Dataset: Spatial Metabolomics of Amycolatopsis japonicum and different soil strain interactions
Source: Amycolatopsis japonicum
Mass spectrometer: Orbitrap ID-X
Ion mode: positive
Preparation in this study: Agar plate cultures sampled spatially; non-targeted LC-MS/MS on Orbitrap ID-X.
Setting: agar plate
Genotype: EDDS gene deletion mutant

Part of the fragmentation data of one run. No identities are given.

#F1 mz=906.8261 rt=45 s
[
1) 605.935 <6%>
2) 573.152 <6%>
3) 564.989 <6%>
4) 498.894 <8%>
5) 482.834 <8%>
6) 464.862 <7%>
7) 430.914 <31%>
8) 414.847 <10%>
9) 398.873 <7%>
10) 396.879 <11%>
11) 394.875 <6%>
12) 362.927 <23%>
13) 305.751 <5%>
14) 291.017 <6%>
15) 278.871 <13%>
16) 276.872 <13%>
17) 274.873 <8%>
18) 260.898 <39%>
19) 258.899 <20%>
20) 244.925 <15%>
21) 242.926 <16%>
22) 226.952 <100%>
23) 192.910 <19%>
24) 190.912 <11%>
25) 158.964 <35%>
26) 126.921 <9%>
27) 124.922 <36%>
28) 122.924 <38%>
]

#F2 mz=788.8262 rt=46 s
[
1) 448.888 <22%>
2) 380.902 <31%>
3) 362.923 <14%>
4) 348.816 <19%>
5) 280.832 <14%>
6) 276.872 <13%>
7) 264.854 <12%>
8) 261.765 <10%>
9) 248.872 <13%>
10) 244.925 <100%>
11) 242.925 <56%>
12) 226.952 <70%>
13) 212.843 <31%>
14) 196.868 <10%>
15) 176.937 <28%>
16) 174.937 <12%>
17) 158.964 <23%>
18) 146.074 <10%>
19) 140.024 <10%>
20) 124.923 <23%>
21) 122.924 <36%>
22) 108.949 <13%>
23) 106.950 <11%>
24) 98.964 <6%>
25) 90.976 <12%>
]

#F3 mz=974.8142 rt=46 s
[
1) 551.035 <10%>
2) 533.061 <16%>
3) 498.901 <11%>
4) 480.833 <15%>
5) 466.862 <13%>
6) 464.855 <16%>
7) 430.913 <19%>
8) 396.874 <17%>
9) 394.878 <12%>
10) 378.900 <11%>
11) 362.926 <19%>
12) 278.870 <12%>
13) 276.872 <15%>
14) 274.874 <35%>
15) 262.897 <10%>
16) 260.898 <55%>
17) 258.900 <39%>
18) 244.924 <14%>
19) 242.926 <31%>
20) 226.952 <53%>
21) 206.885 <22%>
22) 192.909 <20%>
23) 190.912 <41%>
24) 187.069 <9%>
25) 174.939 <9%>
26) 158.964 <16%>
27) 124.923 <40%>
28) 122.924 <100%>
]

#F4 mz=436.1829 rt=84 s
[
1) 332.162 <5%>
2) 314.152 <6%>
3) 283.109 <12%>
4) 224.079 <4%>
5) 149.023 <12%>
6) 134.096 <100%>
]

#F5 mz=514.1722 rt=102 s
[
1) 427.164 <10%>
2) 303.064 <4%>
3) 285.053 <7%>
4) 259.074 <17%>
5) 242.071 <3%>
6) 241.063 <30%>
7) 240.056 <100%>
8) 217.027 <4%>
9) 215.048 <4%>
10) 199.029 <5%>
11) 186.009 <14%>
12) 181.019 <3%>
]

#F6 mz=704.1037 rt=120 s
[
1) 428.045 <43%>
2) 371.719 <6%>
3) 362.890 <6%>
4) 348.073 <11%>
5) 273.727 <8%>
6) 245.012 <7%>
7) 232.084 <13%>
8) 200.001 <5%>
9) 171.955 <5%>
10) 137.850 <6%>
11) 136.064 <100%>
12) 97.029 <14%>
]

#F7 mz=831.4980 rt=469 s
[
1) 720.135 <6%>
2) 666.424 <16%>
3) 567.358 <15%>
4) 492.281 <11%>
5) 454.555 <6%>
6) 439.294 <46%>
7) 356.195 <27%>
8) 340.225 <100%>
9) 339.170 <18%>
10) 338.185 <20%>
11) 327.204 <11%>
12) 303.114 <6%>
13) 259.272 <5%>
14) 232.977 <5%>
15) 228.136 <42%>
16) 212.166 <45%>
17) 211.109 <17%>
18) 210.126 <7%>
19) 200.141 <19%>
20) 184.170 <15%>
21) 183.114 <24%>
22) 182.130 <12%>
23) 166.105 <4%>
24) 166.087 <11%>
25) 101.071 <38%>
]

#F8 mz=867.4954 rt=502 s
[
1) 867.494 <100%>
2) 720.426 <27%>
3) 702.420 <3%>
4) 674.422 <18%>
5) 621.358 <22%>
6) 603.353 <3%>
7) 575.354 <6%>
8) 492.319 <3%>
9) 449.375 <3%>
10) 447.294 <6%>
11) 240.276 <2%>
12) 212.954 <2%>
13) 114.997 <1%>
14) 108.002 <1%>
]

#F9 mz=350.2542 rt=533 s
[
1) 350.258 <7%>
2) 218.158 <9%>
3) 171.120 <100%>
4) 156.120 <5%>
5) 143.089 <63%>
6) 135.084 <21%>
7) 133.104 <91%>
8) 117.073 <7%>
9) 115.094 <74%>
10) 109.031 <14%>
11) 107.052 <12%>
12) 105.073 <43%>
13) 91.021 <13%>
14) 87.062 <20%>
15) 77.042 <4%>
]

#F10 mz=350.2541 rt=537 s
[
1) 171.120 <62%>
2) 156.120 <7%>
3) 143.089 <46%>
4) 135.083 <18%>
5) 134.099 <3%>
6) 133.104 <100%>
7) 128.089 <4%>
8) 115.094 <13%>
9) 109.031 <19%>
10) 107.052 <4%>
11) 105.073 <41%>
12) 93.036 <4%>
13) 91.021 <5%>
14) 87.062 <4%>
15) 75.026 <4%>
]

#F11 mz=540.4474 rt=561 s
[
1) 327.241 <4%>
2) 327.204 <52%>
3) 239.151 <6%>
4) 197.191 <6%>
5) 177.113 <10%>
6) 152.062 <4%>
7) 148.130 <3%>
8) 133.087 <62%>
9) 89.060 <100%>
]

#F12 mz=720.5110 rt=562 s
[
1) 720.512 <4%>
2) 327.975 <4%>
3) 289.173 <3%>
4) 245.214 <3%>
5) 201.188 <6%>
6) 177.115 <11%>
7) 133.088 <45%>
8) 131.072 <4%>
9) 117.093 <9%>
10) 117.067 <3%>
11) 97.046 <4%>
12) 89.061 <100%>
13) 87.045 <12%>
]

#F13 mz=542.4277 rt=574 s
[
1) 329.131 <4%>
2) 327.204 <45%>
3) 283.178 <16%>
4) 239.151 <20%>
5) 195.124 <12%>
6) 182.999 <4%>
7) 177.113 <11%>
8) 151.097 <14%>
9) 133.087 <62%>
10) 97.102 <6%>
11) 89.060 <100%>
12) 83.086 <5%>
13) 71.026 <4%>
]

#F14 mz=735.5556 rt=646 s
[
1) 550.350 <15%>
2) 549.347 <11%>
3) 548.342 <3%>
4) 179.120 <3%>
5) 178.119 <5%>
6) 177.115 <10%>
7) 135.093 <10%>
8) 134.091 <21%>
9) 133.088 <51%>
10) 91.065 <8%>
11) 90.064 <23%>
12) 89.061 <100%>
13) 88.049 <3%>
14) 87.045 <12%>
]

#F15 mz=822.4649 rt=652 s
[
1) 777.407 <8%>
2) 637.394 <12%>
3) 583.299 <6%>
4) 467.227 <8%>
5) 379.178 <6%>
6) 293.178 <56%>
7) 237.139 <6%>
8) 237.114 <100%>
9) 220.131 <4%>
10) 209.119 <41%>
11) 209.031 <5%>
12) 177.113 <9%>
13) 163.113 <7%>
14) 135.091 <4%>
15) 134.090 <16%>
16) 133.087 <48%>
17) 131.070 <5%>
18) 117.092 <4%>
19) 108.855 <3%>
20) 91.064 <4%>
21) 90.064 <12%>
22) 89.060 <64%>
]

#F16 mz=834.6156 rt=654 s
[
1) 636.393 <22%>
2) 635.392 <7%>
3) 221.140 <4%>
4) 178.117 <4%>
5) 177.114 <19%>
6) 134.090 <14%>
7) 133.087 <86%>
8) 131.071 <5%>
9) 90.063 <11%>
10) 89.060 <100%>
]

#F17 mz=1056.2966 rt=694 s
[
1) 431.088 <16%>
2) 430.091 <26%>
3) 429.090 <19%>
4) 417.036 <19%>
5) 361.027 <29%>
6) 360.030 <28%>
7) 359.029 <50%>
8) 358.070 <22%>
9) 357.068 <65%>
10) 356.071 <81%>
11) 355.070 <100%>
12) 344.977 <17%>
13) 301.060 <37%>
14) 300.063 <56%>
15) 299.063 <98%>
16) 287.009 <17%>
17) 285.011 <36%>
18) 283.049 <17%>
19) 282.053 <23%>
20) 281.052 <43%>
21) 240.096 <23%>
22) 239.095 <65%>
23) 225.043 <48%>
24) 222.085 <33%>
25) 221.085 <63%>
26) 167.056 <24%>
27) 150.045 <16%>
28) 149.045 <68%>
]

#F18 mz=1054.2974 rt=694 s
[
1) 503.107 <12%>
2) 429.088 <31%>
3) 418.994 <10%>
4) 415.035 <20%>
5) 400.983 <4%>
6) 373.080 <4%>
7) 369.119 <4%>
8) 359.028 <44%>
9) 355.069 <100%>
10) 344.976 <14%>
11) 342.997 <4%>
12) 341.017 <14%>
13) 324.988 <5%>
14) 299.062 <72%>
15) 295.104 <9%>
16) 285.010 <25%>
17) 283.030 <6%>
18) 281.051 <41%>
19) 268.979 <9%>
20) 259.169 <4%>
21) 239.095 <37%>
22) 237.113 <3%>
23) 227.023 <8%>
24) 225.043 <29%>
25) 221.085 <44%>
26) 167.056 <15%>
27) 149.045 <41%>
]

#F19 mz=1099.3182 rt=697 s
[
1) 562.527 <35%>
2) 561.523 <98%>
3) 560.520 <100%>
4) 559.517 <37%>
]

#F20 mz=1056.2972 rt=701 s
[
1) 431.088 <17%>
2) 430.090 <14%>
3) 429.089 <29%>
4) 418.994 <12%>
5) 417.034 <14%>
6) 416.038 <12%>
7) 415.034 <14%>
8) 361.025 <17%>
9) 360.027 <17%>
10) 359.028 <50%>
11) 357.067 <37%>
12) 356.069 <44%>
13) 355.069 <100%>
14) 344.976 <17%>
15) 341.017 <15%>
16) 301.059 <22%>
17) 300.062 <30%>
18) 299.062 <91%>
19) 285.009 <23%>
20) 282.052 <16%>
21) 281.051 <42%>
22) 240.095 <15%>
23) 239.094 <62%>
24) 225.042 <41%>
25) 222.085 <17%>
26) 221.084 <66%>
27) 167.055 <20%>
28) 149.044 <61%>
]

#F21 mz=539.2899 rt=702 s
[
1) 539.292 <27%>
2) 301.313 <17%>
3) 300.310 <31%>
4) 299.307 <15%>
5) 284.286 <63%>
6) 283.284 <100%>
7) 282.303 <14%>
8) 282.280 <40%>
9) 281.296 <19%>
10) 133.086 <4%>
11) 89.059 <7%>
]

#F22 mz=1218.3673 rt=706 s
[
1) 559.514 <10%>
2) 446.121 <9%>
3) 431.086 <18%>
4) 430.090 <22%>
5) 429.089 <23%>
6) 373.095 <9%>
7) 372.101 <16%>
8) 371.100 <23%>
9) 361.025 <20%>
10) 360.029 <28%>
11) 359.028 <56%>
12) 357.068 <46%>
13) 356.070 <63%>
14) 355.070 <100%>
15) 343.014 <9%>
16) 342.018 <13%>
17) 341.018 <18%>
18) 301.061 <12%>
19) 300.062 <20%>
20) 299.062 <54%>
21) 287.008 <16%>
22) 286.011 <20%>
23) 285.010 <51%>
24) 282.053 <14%>
25) 281.052 <21%>
26) 268.979 <14%>
27) 225.043 <12%>
28) 149.045 <25%>
]

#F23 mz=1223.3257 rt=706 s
[
1) 1223.319 <100%>
2) 560.523 <5%>
3) 559.519 <4%>
4) 432.088 <3%>
5) 431.087 <5%>
6) 430.091 <3%>
7) 429.090 <4%>
8) 373.098 <3%>
9) 372.101 <4%>
10) 371.101 <4%>
11) 362.026 <2%>
12) 361.026 <6%>
13) 360.028 <3%>
14) 359.029 <6%>
15) 358.068 <6%>
16) 357.068 <11%>
17) 356.070 <13%>
18) 355.070 <15%>
19) 301.060 <5%>
20) 300.062 <5%>
21) 299.062 <6%>
22) 287.008 <4%>
23) 286.009 <4%>
24) 285.010 <5%>
25) 281.050 <4%>
26) 268.979 <4%>
27) 149.045 <4%>
28) 135.919 <2%>
]

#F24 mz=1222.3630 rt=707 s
[
1) 559.520 <39%>
2) 431.089 <22%>
3) 430.091 <31%>
4) 429.089 <25%>
5) 373.098 <14%>
6) 372.103 <20%>
7) 371.101 <22%>
8) 361.027 <40%>
9) 360.030 <34%>
10) 359.029 <57%>
11) 358.070 <23%>
12) 357.069 <81%>
13) 356.071 <67%>
14) 355.071 <100%>
15) 343.016 <13%>
16) 341.019 <21%>
17) 301.061 <28%>
18) 300.064 <19%>
19) 299.063 <45%>
20) 287.008 <32%>
21) 286.011 <24%>
22) 285.011 <55%>
23) 282.052 <13%>
24) 281.052 <27%>
25) 268.979 <17%>
26) 225.043 <14%>
27) 223.065 <14%>
28) 149.045 <35%>
]

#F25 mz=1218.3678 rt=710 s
[
1) 445.120 <9%>
2) 429.089 <32%>
3) 415.036 <6%>
4) 373.080 <4%>
5) 371.101 <25%>
6) 359.028 <56%>
7) 355.070 <100%>
8) 344.976 <5%>
9) 342.997 <5%>
10) 341.018 <16%>
11) 324.987 <5%>
12) 303.020 <4%>
13) 299.062 <41%>
14) 285.010 <45%>
15) 281.052 <18%>
16) 268.979 <14%>
17) 239.095 <4%>
18) 227.022 <4%>
19) 225.043 <11%>
20) 223.064 <7%>
21) 221.084 <3%>
22) 167.056 <5%>
23) 149.045 <14%>
]

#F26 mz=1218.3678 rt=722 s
[
1) 503.107 <3%>
2) 445.120 <9%>
3) 429.088 <31%>
4) 415.037 <5%>
5) 373.079 <5%>
6) 371.101 <27%>
7) 359.028 <58%>
8) 355.069 <100%>
9) 344.975 <4%>
10) 342.997 <3%>
11) 341.018 <17%>
12) 324.987 <5%>
13) 303.020 <4%>
14) 299.062 <40%>
15) 285.010 <48%>
16) 283.031 <3%>
17) 281.051 <17%>
18) 268.978 <15%>
19) 239.094 <3%>
20) 227.022 <4%>
21) 225.043 <10%>
22) 223.064 <9%>
23) 221.085 <4%>
24) 167.055 <6%>
25) 149.044 <16%>
]

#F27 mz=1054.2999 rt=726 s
[
1) 431.087 <18%>
2) 430.088 <21%>
3) 429.088 <26%>
4) 361.026 <32%>
5) 360.028 <39%>
6) 359.028 <48%>
7) 358.067 <26%>
8) 357.067 <59%>
9) 356.070 <73%>
10) 355.069 <100%>
11) 344.976 <19%>
12) 301.060 <37%>
13) 300.062 <60%>
14) 299.062 <99%>
15) 286.011 <18%>
16) 285.010 <35%>
17) 282.052 <22%>
18) 281.051 <49%>
19) 240.096 <25%>
20) 239.095 <58%>
21) 226.044 <19%>
22) 225.043 <45%>
23) 223.082 <17%>
24) 222.085 <32%>
25) 221.084 <75%>
26) 167.055 <27%>
27) 150.046 <17%>
28) 149.045 <66%>
]

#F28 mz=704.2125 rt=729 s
[
1) 505.320 <9%>
2) 504.318 <10%>
3) 431.096 <6%>
4) 430.093 <4%>
5) 373.106 <6%>
6) 371.109 <6%>
7) 361.032 <10%>
8) 359.034 <6%>
9) 357.074 <21%>
10) 356.075 <10%>
11) 355.076 <20%>
12) 343.020 <5%>
13) 341.024 <3%>
14) 301.064 <5%>
15) 299.068 <10%>
16) 287.014 <6%>
17) 285.015 <7%>
18) 281.055 <4%>
19) 224.067 <5%>
20) 223.067 <10%>
21) 177.115 <9%>
22) 149.047 <5%>
23) 134.091 <15%>
24) 133.088 <47%>
25) 91.059 <6%>
26) 90.064 <15%>
27) 89.061 <100%>
28) 87.045 <8%>
]

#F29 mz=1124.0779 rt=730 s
[
1) 588.551 <98%>
2) 588.443 <4%>
3) 587.548 <93%>
4) 584.283 <3%>
5) 560.520 <88%>
6) 560.420 <4%>
7) 559.517 <100%>
]

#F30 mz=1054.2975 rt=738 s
[
1) 503.107 <10%>
2) 429.089 <29%>
3) 418.995 <10%>
4) 415.036 <21%>
5) 400.985 <4%>
6) 373.080 <4%>
7) 369.121 <4%>
8) 359.028 <43%>
9) 355.070 <100%>
10) 344.976 <17%>
11) 341.018 <16%>
12) 324.986 <4%>
13) 299.062 <74%>
14) 295.103 <8%>
15) 285.010 <24%>
16) 283.031 <4%>
17) 281.052 <37%>
18) 268.979 <8%>
19) 239.095 <38%>
20) 227.022 <11%>
21) 225.043 <30%>
22) 221.085 <47%>
23) 167.055 <11%>
24) 149.045 <36%>
]

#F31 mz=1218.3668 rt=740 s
[
1) 445.120 <9%>
2) 429.088 <32%>
3) 415.037 <4%>
4) 373.080 <5%>
5) 371.101 <27%>
6) 359.028 <55%>
7) 355.070 <100%>
8) 344.975 <5%>
9) 342.997 <3%>
10) 341.018 <18%>
11) 324.987 <5%>
12) 303.020 <3%>
13) 299.062 <39%>
14) 297.084 <3%>
15) 285.010 <45%>
16) 283.031 <4%>
17) 281.051 <17%>
18) 268.978 <13%>
19) 227.022 <4%>
20) 225.043 <11%>
21) 223.064 <9%>
22) 221.084 <5%>
23) 167.055 <5%>
24) 149.045 <15%>
]

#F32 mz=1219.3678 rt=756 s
[
1) 446.120 <5%>
2) 445.119 <7%>
3) 430.089 <14%>
4) 429.088 <28%>
5) 372.101 <11%>
6) 371.101 <23%>
7) 360.028 <22%>
8) 359.028 <60%>
9) 356.070 <43%>
10) 355.069 <100%>
11) 344.976 <5%>
12) 342.018 <8%>
13) 341.018 <20%>
14) 324.987 <5%>
15) 300.062 <14%>
16) 299.062 <42%>
17) 286.010 <12%>
18) 285.010 <50%>
19) 283.031 <5%>
20) 282.052 <7%>
21) 281.051 <19%>
22) 268.978 <15%>
23) 227.022 <4%>
24) 225.043 <13%>
25) 223.064 <9%>
26) 221.085 <5%>
27) 167.055 <5%>
28) 149.045 <18%>
]

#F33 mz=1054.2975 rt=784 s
[
1) 504.108 <9%>
2) 503.107 <9%>
3) 430.089 <18%>
4) 429.089 <25%>
5) 416.038 <12%>
6) 415.036 <17%>
7) 360.029 <20%>
8) 359.028 <44%>
9) 356.070 <50%>
10) 355.070 <100%>
11) 344.976 <16%>
12) 341.018 <17%>
13) 300.063 <28%>
14) 299.062 <75%>
15) 295.104 <10%>
16) 285.010 <27%>
17) 282.053 <13%>
18) 281.052 <40%>
19) 268.979 <9%>
20) 240.096 <11%>
21) 239.095 <44%>
22) 227.022 <11%>
23) 226.044 <9%>
24) 225.043 <33%>
25) 222.086 <15%>
26) 221.085 <57%>
27) 167.056 <17%>
28) 149.045 <47%>
]

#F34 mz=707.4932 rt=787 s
[
1) 707.504 <100%>
2) 664.468 <15%>
3) 663.457 <2%>
4) 608.406 <16%>
5) 607.402 <5%>
6) 552.342 <19%>
7) 551.338 <8%>
8) 496.278 <30%>
9) 495.275 <18%>
10) 440.215 <9%>
11) 439.211 <7%>
12) 388.985 <1%>
13) 384.151 <2%>
14) 383.147 <2%>
15) 133.087 <1%>
16) 98.999 <1%>
]

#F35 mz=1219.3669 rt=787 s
[
1) 445.120 <8%>
2) 431.088 <11%>
3) 430.090 <14%>
4) 429.089 <26%>
5) 373.094 <8%>
6) 372.102 <11%>
7) 371.101 <24%>
8) 361.026 <16%>
9) 360.028 <22%>
10) 359.028 <50%>
11) 357.068 <29%>
12) 356.070 <40%>
13) 355.070 <100%>
14) 342.018 <8%>
15) 341.018 <20%>
16) 301.059 <9%>
17) 300.063 <13%>
18) 299.062 <43%>
19) 287.007 <9%>
20) 286.010 <15%>
21) 285.010 <48%>
22) 282.052 <6%>
23) 281.051 <23%>
24) 268.978 <16%>
25) 225.043 <14%>
26) 223.063 <8%>
27) 167.055 <7%>
28) 149.044 <21%>
]

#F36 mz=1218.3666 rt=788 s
[
1) 445.119 <10%>
2) 429.088 <30%>
3) 415.036 <5%>
4) 373.080 <4%>
5) 371.101 <24%>
6) 359.028 <52%>
7) 355.069 <100%>
8) 344.976 <5%>
9) 342.996 <3%>
10) 341.017 <19%>
11) 324.986 <6%>
12) 303.021 <4%>
13) 299.062 <41%>
14) 285.010 <42%>
15) 283.031 <4%>
16) 281.051 <17%>
17) 268.978 <14%>
18) 239.095 <3%>
19) 227.022 <3%>
20) 225.043 <11%>
21) 223.064 <7%>
22) 221.084 <4%>
23) 167.055 <5%>
24) 149.045 <15%>
]

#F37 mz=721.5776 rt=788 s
[
1) 397.282 <100%>
2) 347.298 <6%>
]

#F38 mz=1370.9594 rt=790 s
[
1) 708.511 <16%>
2) 663.453 <100%>
3) 607.391 <65%>
4) 551.328 <67%>
5) 495.266 <90%>
6) 439.203 <23%>
7) 383.141 <6%>
]

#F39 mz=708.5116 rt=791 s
[
1) 708.512 <3%>
2) 663.465 <41%>
3) 607.402 <51%>
4) 551.338 <65%>
5) 495.274 <100%>
6) 495.189 <3%>
7) 439.211 <34%>
8) 383.148 <8%>
]

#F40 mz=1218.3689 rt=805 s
[
1) 503.109 <3%>
2) 445.120 <8%>
3) 429.089 <30%>
4) 415.036 <5%>
5) 373.079 <4%>
6) 371.101 <24%>
7) 359.028 <51%>
8) 355.069 <100%>
9) 344.976 <4%>
10) 342.998 <3%>
11) 341.017 <19%>
12) 324.987 <4%>
13) 303.021 <3%>
14) 299.062 <36%>
15) 285.010 <41%>
16) 283.031 <4%>
17) 281.051 <18%>
18) 268.978 <15%>
19) 239.095 <3%>
20) 227.022 <4%>
21) 225.043 <10%>
22) 223.064 <7%>
23) 221.084 <4%>
24) 167.055 <4%>
25) 149.044 <14%>
]

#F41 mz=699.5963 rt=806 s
[
1) 699.595 <6%>
2) 429.311 <15%>
3) 111.118 <5%>
4) 105.002 <100%>
5) 97.102 <10%>
6) 89.007 <6%>
7) 85.102 <10%>
8) 83.087 <7%>
]

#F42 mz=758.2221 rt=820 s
[
1) 503.107 <23%>
2) 429.088 <31%>
3) 415.036 <28%>
4) 359.028 <54%>
5) 355.069 <29%>
6) 344.976 <19%>
7) 341.017 <18%>
8) 324.987 <4%>
9) 299.062 <100%>
10) 295.102 <3%>
11) 285.010 <11%>
12) 283.030 <5%>
13) 281.051 <51%>
14) 268.978 <4%>
15) 239.095 <20%>
16) 227.022 <7%>
17) 225.043 <18%>
18) 221.084 <24%>
19) 167.055 <14%>
20) 149.045 <40%>
21) 91.057 <7%>
]

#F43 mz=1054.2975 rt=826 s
[
1) 503.108 <9%>
2) 430.090 <19%>
3) 429.089 <26%>
4) 418.996 <10%>
5) 416.038 <11%>
6) 415.037 <18%>
7) 360.028 <21%>
8) 359.028 <45%>
9) 356.070 <56%>
10) 355.070 <100%>
11) 344.976 <15%>
12) 341.018 <15%>
13) 300.063 <31%>
14) 299.062 <82%>
15) 295.104 <10%>
16) 286.011 <9%>
17) 285.010 <27%>
18) 282.053 <15%>
19) 281.052 <42%>
20) 268.979 <9%>
21) 240.096 <11%>
22) 239.095 <45%>
23) 227.022 <11%>
24) 225.043 <36%>
25) 222.086 <16%>
26) 221.085 <59%>
27) 167.056 <17%>
28) 149.045 <49%>
]
